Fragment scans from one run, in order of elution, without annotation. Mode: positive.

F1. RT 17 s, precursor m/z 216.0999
m/z;Int.
58.065;315
84.960;389
157.026;10000
216.101;1360

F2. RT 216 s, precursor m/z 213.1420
m/z;Int.
88.076;150
129.048;2321
131.027;483
145.043;3794
147.022;414
149.940;339
179.100;739
195.131;2135
197.110;1008
213.142;10000

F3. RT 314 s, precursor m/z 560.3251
m/z;Int.
95.057;172
117.847;185
386.072;182
403.654;164
485.304;199
506.291;333
542.313;1212
560.327;10000

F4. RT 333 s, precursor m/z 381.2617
m/z;Int.
59.012;201
65.080;187
68.027;235
80.948;260
167.969;274
171.063;3376
325.786;242
330.975;266
381.261;10000

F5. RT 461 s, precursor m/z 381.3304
m/z;Int.
80.948;614
124.094;504
129.048;2279
145.043;2910
251.969;519
252.132;474
336.174;509
363.320;642
381.330;10000

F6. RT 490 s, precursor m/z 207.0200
m/z;Int.
80.948;322
113.963;487
114.965;315
115.964;10000
131.974;362
133.975;3489
156.991;383
165.113;468
165.991;790
184.002;1304

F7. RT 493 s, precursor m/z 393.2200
m/z;Int.
55.956;486
80.948;815
121.139;604
307.135;1453
309.151;2622
311.167;1361
327.161;1427
329.178;10000
347.187;3369
384.058;614

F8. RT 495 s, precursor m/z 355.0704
m/z;Int.
73.047;2917
79.021;1591
91.057;10000
93.037;2186
95.016;3115
117.073;1162
131.088;1124
285.009;3008
303.020;642
355.069;3066

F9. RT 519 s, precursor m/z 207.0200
m/z;Int.
113.964;684
115.964;10000
116.972;445
124.087;329
133.975;3494
156.990;485
165.114;692
165.991;858
166.098;337
184.001;1720

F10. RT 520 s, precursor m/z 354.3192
m/z;Int.
61.011;1281
75.026;1093
77.006;1080
79.021;3984
93.036;6113
95.016;10000
117.073;5664
131.089;4968
313.291;2710
331.303;1678

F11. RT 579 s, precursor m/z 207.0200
m/z;Int.
115.964;10000
116.972;444
133.975;3843
156.991;306
165.114;202
165.991;864
184.002;1498

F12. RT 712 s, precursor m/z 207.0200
m/z;Int.
113.964;204
115.964;10000
116.972;394
124.087;211
133.975;3457
148.087;256
156.991;425
165.113;438
165.991;931
184.001;1360

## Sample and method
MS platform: Q Exactive
Study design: Reference standards of bile acids and related lipids were analysed by LC-MS/MS to build a spectral library. Runs are individual standards, standard mixes, blanks and washes, so no biological comparison is designed.
Preparation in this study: Bile acid standards analysed by reverse-phase C18 UHPLC on a Thermo Q Exactive in positive electrospray mode with MS/MS; sulfadimethoxine internal standard.
Material: cholic acid conjugated with Ile
Run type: standard
Title: ONR Primary Bile acids
